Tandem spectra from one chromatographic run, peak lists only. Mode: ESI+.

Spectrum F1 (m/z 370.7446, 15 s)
(112.897 247), (114.894 154), (196.868 155), (198.867 30), (205.009 27), (206.021 25), (208.016 27), (212.843 999), (214.840 194), (266.960 59)

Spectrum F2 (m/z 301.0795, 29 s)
(110.073 34), (126.030 50), (127.041 25), (128.073 26), (136.062 72), (139.040 32), (140.059 41), (141.042 132), (146.059 20), (151.031 22), (152.010 123), (162.050 26), (166.076 20), (167.057 271), (168.053 215), (169.036 999), (170.040 67), (202.111 25)

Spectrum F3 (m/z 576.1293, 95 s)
(105.034 131), (174.023 178), (180.066 68), (192.034 331), (210.045 366), (218.013 436), (228.056 256), (236.024 682), (237.025 68), (254.034 999), (255.038 95), (272.045 264), (309.091 92), (327.102 301), (345.113 270), (353.082 95), (358.060 58), (371.091 106), (397.071 514), (398.075 127), (415.082 876), (416.086 198)

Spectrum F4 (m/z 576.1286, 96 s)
(105.034 89), (174.023 180), (180.066 49), (192.033 292), (210.045 389), (218.013 480), (219.015 58), (228.055 238), (236.023 729), (237.027 67), (254.034 999), (255.036 123), (272.044 296), (309.093 90), (327.102 276), (345.113 269), (353.080 90), (371.092 111), (397.071 579), (398.074 113), (415.081 815), (416.084 177)

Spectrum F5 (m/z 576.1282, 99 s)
(105.034 62), (174.023 199), (192.034 317), (210.044 344), (218.013 453), (228.055 253), (236.023 681), (237.026 86), (254.034 999), (255.036 122), (272.044 280), (309.091 95), (327.102 316), (328.105 53), (345.112 252), (346.115 49), (353.080 68), (371.091 103), (397.070 546), (398.073 123), (415.080 802), (416.083 161)

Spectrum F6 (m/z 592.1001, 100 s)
(105.034 51), (118.066 175), (208.005 36), (270.041 30), (286.051 35), (300.033 47), (310.039 58), (318.043 32), (323.065 78), (324.064 32), (325.063 999), (326.065 215), (327.047 54), (328.049 97), (329.051 33), (340.049 32), (341.060 49), (343.074 198), (344.076 47), (357.053 300), (358.055 63), (413.042 88)

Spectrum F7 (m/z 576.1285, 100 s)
(105.034 58), (174.023 207), (192.033 298), (210.044 374), (218.013 446), (228.055 268), (236.023 648), (237.027 80), (254.034 999), (255.037 109), (272.045 287), (309.091 81), (327.102 313), (328.104 57), (345.112 268), (353.080 81), (358.060 53), (371.090 109), (397.070 541), (398.074 113), (415.081 801), (416.084 167)

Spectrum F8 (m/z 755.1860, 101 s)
(192.033 21), (210.045 23), (218.013 66), (236.023 110), (254.034 158), (272.044 49), (309.091 22), (327.101 75), (345.113 68), (353.080 33), (371.092 59), (397.070 614), (398.073 133), (399.074 22), (415.081 999), (416.084 202), (417.086 41), (433.089 22)

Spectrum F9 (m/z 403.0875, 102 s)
(105.034 999), (106.038 83), (134.064 68), (148.076 39), (162.053 42), (176.070 44), (180.039 42), (192.033 42), (196.050 38), (198.052 135), (224.030 410), (225.031 40), (225.109 41), (242.037 43), (254.034 45), (282.069 70), (295.102 478), (296.105 67), (300.081 167), (339.091 154), (344.072 100), (383.083 87)

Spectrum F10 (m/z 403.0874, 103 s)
(105.034 999), (106.036 106), (134.059 74), (162.054 39), (178.016 35), (180.043 35), (180.065 53), (198.050 79), (199.051 33), (214.040 65), (224.029 462), (225.029 41), (232.046 33), (236.020 33), (258.035 55), (282.073 48), (295.103 410), (296.103 65), (300.081 152), (339.092 99), (344.070 85), (357.085 36)

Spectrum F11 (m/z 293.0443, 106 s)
(105.034 336), (106.036 75), (163.008 84), (174.023 792), (175.028 72), (178.015 103), (180.058 84), (181.018 117), (192.034 999), (193.036 101), (196.026 106), (199.029 92), (206.045 83), (210.044 865), (211.047 126), (214.036 106), (215.023 70), (218.012 146), (224.049 78), (228.054 493), (236.023 174), (254.031 227)

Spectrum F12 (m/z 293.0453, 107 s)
(105.034 350), (114.092 75), (136.070 62), (162.026 122), (162.049 67), (163.008 84), (174.022 990), (175.027 72), (178.012 94), (181.020 135), (192.034 999), (196.053 96), (199.028 69), (210.043 887), (211.047 109), (214.038 120), (218.012 290), (224.049 69), (228.055 659), (236.024 263), (254.034 288), (272.038 84)

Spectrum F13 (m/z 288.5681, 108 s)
(77.041 75), (105.034 999), (106.037 104), (144.998 35), (162.022 49), (163.005 35), (174.023 372), (175.027 34), (178.018 55), (180.064 48), (181.016 38), (183.030 30), (192.033 538), (196.028 45), (210.043 570), (211.045 40), (214.038 37), (218.013 60), (228.054 333), (236.024 120), (254.034 100), (272.044 31)

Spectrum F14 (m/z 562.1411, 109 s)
(105.034 92), (118.065 62), (202.047 67), (212.076 31), (293.117 76), (294.982 29), (295.103 494), (296.106 87), (311.124 176), (313.121 53), (329.134 390), (330.137 75), (339.092 658), (340.093 96), (341.105 44), (381.092 73), (382.082 33), (383.082 999), (384.084 276), (385.083 51), (399.102 37), (400.112 28)

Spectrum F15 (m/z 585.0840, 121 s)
(105.036 97), (174.024 147), (192.033 209), (202.048 135), (210.043 206), (211.044 55), (218.013 529), (228.054 207), (232.984 70), (236.023 677), (237.023 92), (254.034 999), (255.043 123), (272.045 364), (309.088 69), (327.100 147), (345.110 132), (371.095 59), (397.067 287), (415.084 274), (416.088 78), (442.054 64)

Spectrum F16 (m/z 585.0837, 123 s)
(105.033 48), (171.101 71), (174.021 88), (192.034 198), (202.047 110), (210.045 164), (218.011 361), (219.015 76), (228.052 85), (232.984 60), (236.024 460), (254.034 999), (255.037 189), (272.047 140), (309.099 50), (327.102 138), (333.040 46), (345.114 89), (397.068 128), (415.079 250), (442.045 70), (558.014 66)

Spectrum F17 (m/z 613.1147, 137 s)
(188.039 68), (194.082 51), (206.049 204), (216.063 562), (217.069 68), (224.059 163), (232.028 563), (233.032 83), (250.038 769), (251.040 57), (268.049 999), (269.051 86), (286.060 430), (307.062 51), (337.122 81), (355.134 216), (358.095 42), (381.113 97), (420.044 88), (425.101 972), (426.103 177), (438.053 129)

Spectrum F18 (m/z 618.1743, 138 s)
(206.049 143), (216.062 50), (224.059 129), (232.028 232), (232.985 468), (250.038 292), (268.049 468), (269.052 51), (286.060 167), (307.060 63), (337.123 67), (355.133 248), (356.136 59), (381.113 86), (393.970 56), (425.101 999), (426.104 251), (427.104 49), (475.992 52), (477.989 83), (540.004 325), (558.015 90)

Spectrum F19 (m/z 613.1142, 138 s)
(188.038 61), (206.049 185), (216.063 624), (217.064 44), (224.060 159), (232.028 394), (233.030 59), (250.038 653), (251.043 85), (268.049 999), (269.051 80), (286.061 394), (287.062 45), (307.060 74), (337.123 66), (355.132 200), (381.110 58), (420.041 95), (425.101 816), (426.106 89), (438.052 115), (481.055 47)

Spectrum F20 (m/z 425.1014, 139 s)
(128.973 137), (146.983 61), (149.028 74), (188.038 288), (194.080 91), (195.032 74), (206.048 999), (207.052 80), (224.060 674), (225.061 75), (232.029 529), (232.983 167), (242.066 55), (250.039 587), (251.040 68), (268.049 716), (269.052 100), (278.058 62), (286.061 228), (307.062 142), (355.132 230), (425.103 169)

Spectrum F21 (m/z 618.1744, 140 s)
(188.038 53), (206.049 120), (216.064 60), (224.059 116), (232.028 195), (232.985 470), (250.039 275), (268.049 420), (269.053 49), (286.060 170), (307.058 76), (337.119 64), (355.132 214), (381.111 85), (393.971 69), (425.101 999), (426.104 245), (455.985 57), (475.992 65), (477.990 95), (540.005 265), (558.014 72)

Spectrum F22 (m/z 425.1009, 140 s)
(128.973 472), (146.984 97), (153.029 74), (164.994 74), (179.038 61), (188.038 426), (189.042 126), (206.048 994), (207.052 72), (224.060 830), (225.063 64), (232.028 690), (232.986 194), (242.072 54), (247.086 54), (250.039 888), (251.040 70), (268.048 999), (269.051 103), (286.058 321), (355.132 273), (425.101 154)

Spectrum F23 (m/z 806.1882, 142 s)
(232.028 121), (250.038 166), (268.049 328), (269.055 27), (286.061 104), (340.086 26), (355.133 75), (358.097 48), (381.112 32), (411.114 22), (420.042 151), (421.048 25), (425.101 999), (426.103 230), (427.108 34), (438.052 318), (439.054 87), (440.048 26), (613.118 40)

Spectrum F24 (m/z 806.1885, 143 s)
(216.066 27), (232.029 136), (250.037 164), (268.049 335), (269.053 34), (286.060 96), (340.081 20), (355.134 56), (358.094 45), (381.116 30), (420.041 164), (421.046 26), (425.101 999), (426.105 203), (427.103 38), (438.051 288), (439.053 67), (440.049 25), (541.153 25), (613.104 33)

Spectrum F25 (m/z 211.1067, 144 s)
(84.959 44), (91.054 999), (92.060 54), (96.984 115), (105.072 53), (128.974 327), (135.082 43), (146.981 173), (149.097 50), (150.092 42), (151.025 43), (164.988 62), (188.034 40)

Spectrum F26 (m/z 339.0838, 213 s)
(79.056 73), (95.084 106), (111.053 55), (113.058 62), (124.079 201), (133.065 57), (135.078 95), (136.076 557), (145.103 56), (147.085 74), (148.042 65), (157.106 58), (164.070 999), (165.073 153), (177.053 78), (180.103 102), (182.082 178), (209.079 89), (259.135 55), (286.177 82), (337.224 58), (339.087 68)

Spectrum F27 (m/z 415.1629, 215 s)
(153.024 22), (171.034 34), (189.044 38), (199.020 37), (209.049 139), (227.059 565), (228.062 45), (245.068 999), (246.073 70), (263.080 557), (264.084 53), (281.089 78), (412.233 26), (413.208 24), (415.161 51)

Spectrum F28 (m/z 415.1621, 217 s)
(107.046 42), (107.085 43), (109.100 70), (119.088 76), (123.116 52), (153.021 47), (159.112 43), (162.999 45), (199.019 70), (209.049 107), (219.140 49), (227.059 520), (228.064 62), (237.148 48), (245.069 999), (246.073 105), (255.119 43), (263.079 903), (264.082 97), (287.165 43), (413.247 107), (415.166 88)

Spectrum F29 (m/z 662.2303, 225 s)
(225.091 24), (249.091 43), (253.084 24), (267.101 222), (268.106 49), (277.088 22), (285.113 29), (295.096 999), (296.100 220), (297.104 33), (313.107 106), (314.113 24), (353.101 21)

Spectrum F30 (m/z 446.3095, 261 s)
(101.059 136), (110.072 48), (135.115 43), (136.062 191), (142.086 329), (143.091 68), (144.103 33), (145.100 42), (149.023 41), (149.097 43), (155.109 33), (156.075 62), (159.080 60), (160.097 999), (161.097 107), (185.132 36), (211.065 42), (229.123 36), (242.175 38), (260.183 102), (332.206 218), (428.304 44)

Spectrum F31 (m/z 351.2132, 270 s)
(91.055 47), (107.047 37), (107.088 60), (126.094 49), (135.081 39), (148.124 39), (163.076 56), (165.126 37), (169.100 55), (233.115 45), (233.152 49), (261.151 49), (277.141 43), (292.124 49), (293.139 72), (293.170 45), (305.168 38), (332.220 50), (333.195 43), (349.199 188), (351.215 999)

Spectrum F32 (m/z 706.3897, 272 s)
(168.100 32), (193.083 30), (289.129 100), (310.206 31), (331.086 38), (351.219 39), (353.236 32), (367.206 65), (372.206 90), (377.191 31), (381.203 33), (383.160 64), (384.167 37), (414.211 166), (415.219 52), (425.218 31), (465.258 36), (508.248 48), (581.305 70), (582.304 49), (688.383 34), (706.391 999)

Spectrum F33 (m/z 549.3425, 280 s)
(167.070 24), (193.083 25), (227.157 23), (235.070 20), (259.146 20), (272.133 22), (273.118 21), (275.207 25), (279.155 21), (285.126 20), (299.175 422), (300.182 999), (301.186 269), (319.162 22), (424.261 145), (425.266 175), (426.275 131), (427.276 30), (487.271 29), (546.347 30), (547.350 109), (549.339 345)

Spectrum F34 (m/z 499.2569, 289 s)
(123.042 25), (137.060 29), (147.116 23), (202.111 23), (231.091 35), (235.127 23), (237.110 30), (251.094 75), (269.106 395), (270.108 55), (287.115 500), (288.120 75), (289.123 22), (305.126 999), (306.129 99), (307.135 24), (323.139 78), (368.258 33), (386.273 53), (404.274 39), (497.296 31), (499.255 119)

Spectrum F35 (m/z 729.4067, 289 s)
(237.111 57), (270.110 31), (287.115 245), (288.122 39), (305.127 650), (306.134 61), (323.135 108), (329.065 32), (335.137 34), (351.210 45), (367.245 45), (369.263 47), (385.186 58), (399.168 32), (499.256 999), (500.255 353), (501.256 57), (503.238 32), (517.274 69), (726.333 39), (726.424 97), (727.418 78)

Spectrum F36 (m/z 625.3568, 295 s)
(295.107 27), (393.971 31), (413.975 22), (455.986 31), (475.994 22), (477.988 57), (540.005 111), (541.007 22), (558.013 38), (622.026 999), (623.028 219)

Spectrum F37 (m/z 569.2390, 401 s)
(123.042 30), (137.055 31), (157.097 53), (197.078 28), (203.138 38), (510.225 59), (523.269 54), (525.248 80), (567.259 120), (567.378 45), (569.238 999)

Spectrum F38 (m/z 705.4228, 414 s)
(73.065 11), (89.060 23), (102.068 12), (121.064 20), (124.082 18), (133.086 36), (135.082 13), (137.059 15), (169.087 13), (177.115 32), (209.117 16), (247.205 38), (269.140 14), (291.233 15), (407.211 17), (642.347 11), (662.381 15), (669.349 14), (703.372 13), (703.435 12), (705.420 999)

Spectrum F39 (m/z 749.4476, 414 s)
(89.060 49), (121.064 19), (133.086 47), (137.061 16), (177.114 36), (178.117 17), (247.208 32), (291.228 22), (325.129 14), (407.193 19), (419.240 14), (421.217 13), (495.260 18), (705.429 22), (707.398 16), (713.899 14), (746.457 16), (746.929 22), (747.835 16), (749.445 999)

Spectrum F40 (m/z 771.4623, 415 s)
(89.059 42), (123.044 38), (124.081 30), (133.085 63), (164.090 30), (177.112 51), (193.082 32), (317.248 27), (343.206 28), (407.208 33), (705.912 41), (768.442 46), (769.439 38), (769.488 27), (771.459 999)

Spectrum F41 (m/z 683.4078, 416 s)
(89.061 21), (102.068 19), (121.062 26), (123.041 20), (133.085 40), (137.059 15), (137.095 11), (165.090 11), (166.088 16), (237.111 23), (247.210 25), (291.234 22), (292.233 12), (371.166 11), (391.201 13), (407.198 13), (451.223 19), (680.398 16), (681.336 12), (681.387 19), (681.482 13), (683.405 999)

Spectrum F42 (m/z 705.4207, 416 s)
(89.061 17), (133.087 36), (144.077 30), (149.095 13), (177.112 18), (199.128 13), (247.207 29), (291.230 48), (345.152 15), (407.206 12), (419.233 20), (661.394 13), (662.362 12), (702.431 15), (702.913 19), (705.419 999)

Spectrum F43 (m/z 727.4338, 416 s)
(111.075 25), (131.076 21), (137.058 17), (177.115 26), (180.071 17), (232.126 23), (237.109 19), (247.206 29), (267.118 28), (279.224 17), (309.127 21), (367.168 21), (383.207 18), (407.205 22), (577.368 18), (724.496 19), (724.939 22), (725.470 29), (727.435 999)

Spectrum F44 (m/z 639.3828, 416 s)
(109.066 16), (121.065 27), (133.087 18), (144.077 13), (163.074 13), (165.091 19), (166.093 14), (169.083 12), (171.105 13), (177.114 24), (183.058 16), (205.159 12), (237.108 17), (251.136 13), (271.153 14), (351.180 13), (576.829 13), (596.320 13), (636.370 25), (637.368 15), (637.435 22), (639.379 999)

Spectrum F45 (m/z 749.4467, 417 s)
(121.064 42), (133.087 65), (159.119 46), (209.079 36), (227.125 36), (309.194 47), (319.227 34), (341.207 43), (351.183 41), (366.199 34), (382.200 43), (683.397 53), (747.443 56), (749.443 999)

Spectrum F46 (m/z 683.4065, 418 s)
(89.060 31), (133.088 54), (165.088 40), (191.101 30), (195.097 52), (209.076 46), (323.142 33), (353.197 37), (357.223 37), (385.182 38), (421.213 30), (451.228 41), (645.433 32), (680.412 33), (681.293 37), (681.406 109), (683.407 999)

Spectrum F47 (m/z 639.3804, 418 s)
(123.042 27), (133.088 48), (151.073 33), (191.104 32), (209.078 28), (221.115 52), (233.150 26), (267.120 29), (279.121 34), (339.218 36), (341.204 39), (351.183 49), (357.227 73), (367.208 47), (375.246 38), (507.282 28), (636.383 65), (637.319 29), (637.392 41), (637.448 70), (639.381 999)

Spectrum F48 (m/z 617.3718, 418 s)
(107.088 53), (123.041 54), (125.099 45), (247.931 36), (255.119 36), (267.128 36), (269.938 45), (289.941 43), (295.147 46), (311.175 44), (319.220 124), (351.964 54), (373.970 56), (393.970 136), (413.974 90), (415.973 87), (455.983 49), (475.988 124), (477.991 178), (540.006 535), (558.021 149), (617.367 999)

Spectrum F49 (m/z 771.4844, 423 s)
(123.042 101), (271.115 33), (769.364 30), (769.414 29), (771.483 999)

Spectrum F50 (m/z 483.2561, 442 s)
(123.042 97), (155.013 62), (179.070 63), (195.069 57), (209.081 67), (237.110 79), (349.161 56), (481.367 999)

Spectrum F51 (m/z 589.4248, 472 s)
(123.079 46), (137.059 62), (138.062 32), (145.104 30), (149.132 32), (161.127 38), (197.076 40), (221.116 35), (237.109 118), (239.085 37), (267.125 32), (269.138 45), (341.163 38), (399.211 32), (587.309 41), (587.376 40), (589.430 999)

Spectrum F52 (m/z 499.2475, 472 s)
(100.075 606), (101.079 460), (123.043 656), (137.059 456), (169.085 389), (179.104 318), (193.086 543), (195.099 414), (211.092 527), (230.188 811), (235.134 481), (237.109 778), (238.151 405), (279.124 414), (309.169 347), (311.145 405), (455.364 347), (497.277 485), (497.352 999)

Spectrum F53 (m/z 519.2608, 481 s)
(97.064 23), (181.087 30), (195.101 52), (251.047 55), (271.109 26), (307.110 48), (319.219 28), (363.178 41), (517.371 30), (519.262 999)

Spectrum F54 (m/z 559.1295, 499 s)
(123.041 67), (137.059 43), (181.085 75), (195.104 122), (197.081 45), (209.075 39), (211.095 37), (221.117 50), (237.110 43), (238.118 48), (267.114 44), (271.116 36), (295.153 79), (313.169 42), (369.185 36), (409.222 48), (501.387 38), (557.289 77), (557.417 54), (559.130 999)

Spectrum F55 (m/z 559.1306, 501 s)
(123.043 76), (179.068 53), (195.103 57), (197.074 104), (209.079 64), (221.117 43), (223.095 61), (237.106 53), (251.124 43), (265.105 42), (295.153 65), (557.200 46), (557.300 47), (557.407 49), (559.131 999)

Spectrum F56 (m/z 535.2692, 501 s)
(123.043 142), (137.061 38), (181.084 72), (197.081 78), (223.065 41), (277.139 40), (281.046 38), (285.016 74), (299.063 86), (349.166 49), (355.072 150), (435.250 41), (437.270 110), (447.225 49), (449.237 39), (507.270 115), (508.247 42), (509.288 101), (510.288 50), (533.275 46), (533.387 40), (535.271 999)

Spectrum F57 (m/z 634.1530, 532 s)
(124.087 75), (137.056 72), (141.060 70), (193.081 77), (197.080 83), (209.078 158), (237.110 130), (253.139 68), (269.079 61), (283.146 63), (293.142 87), (295.146 62), (311.146 97), (313.144 67), (325.160 61), (329.158 73), (337.163 63), (349.161 67), (383.196 63), (631.453 73), (634.149 999)

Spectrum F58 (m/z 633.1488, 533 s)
(123.042 55), (137.058 30), (195.098 32), (197.078 27), (211.096 28), (223.067 28), (224.060 23), (239.128 24), (255.117 30), (277.147 26), (288.008 22), (301.063 29), (311.146 52), (313.166 22), (323.144 23), (343.169 23), (355.065 29), (356.064 31), (357.068 54), (361.019 29), (377.263 25), (633.149 999)

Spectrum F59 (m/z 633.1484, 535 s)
(123.043 63), (137.058 32), (179.070 30), (179.101 38), (181.087 76), (184.893 40), (193.085 36), (195.104 37), (271.113 29), (281.132 35), (295.157 33), (300.064 40), (301.058 46), (329.158 33), (337.163 32), (357.070 48), (357.148 36), (631.310 35), (633.150 999)

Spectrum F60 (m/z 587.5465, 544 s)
(103.014 34), (123.043 35), (137.057 85), (139.074 36), (179.068 32), (181.083 102), (184.890 52), (198.080 29), (216.926 40), (219.103 30), (251.128 55), (255.119 38), (267.121 31), (279.112 30), (283.117 50), (529.436 29), (587.545 999)

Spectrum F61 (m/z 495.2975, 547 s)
(121.063 39), (123.040 59), (137.058 85), (163.075 59), (179.070 133), (181.082 105), (183.064 55), (193.089 37), (195.097 71), (197.080 55), (209.082 42), (237.111 143), (251.125 57), (253.102 34), (267.120 53), (307.152 40), (323.148 48), (437.244 43), (493.203 44), (493.250 36), (493.278 37), (495.300 999)

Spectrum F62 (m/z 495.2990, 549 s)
(123.042 195), (158.157 60), (163.076 58), (193.086 89), (195.101 73), (211.094 57), (221.118 105), (235.130 66), (237.107 183), (251.126 106), (253.106 126), (267.124 106), (293.137 78), (293.174 67), (295.151 90), (311.150 66), (325.167 56), (351.176 60), (437.209 70), (493.232 155), (493.286 63), (495.300 999)

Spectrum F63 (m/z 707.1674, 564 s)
(181.085 26), (197.077 42), (211.094 26), (223.066 19), (223.098 24), (224.068 20), (237.104 26), (293.135 23), (295.151 38), (301.061 19), (323.149 18), (329.163 39), (351.177 18), (355.071 22), (357.070 44), (360.026 25), (361.032 18), (367.170 26), (423.231 18), (705.385 36), (705.546 18), (707.166 999)

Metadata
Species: Ceratotherium simum simum
Instrument: maXis
Preparation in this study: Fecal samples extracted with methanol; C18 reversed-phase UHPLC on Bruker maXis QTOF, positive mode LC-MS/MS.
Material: feces
Method: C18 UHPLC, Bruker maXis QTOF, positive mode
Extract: methanol
Project: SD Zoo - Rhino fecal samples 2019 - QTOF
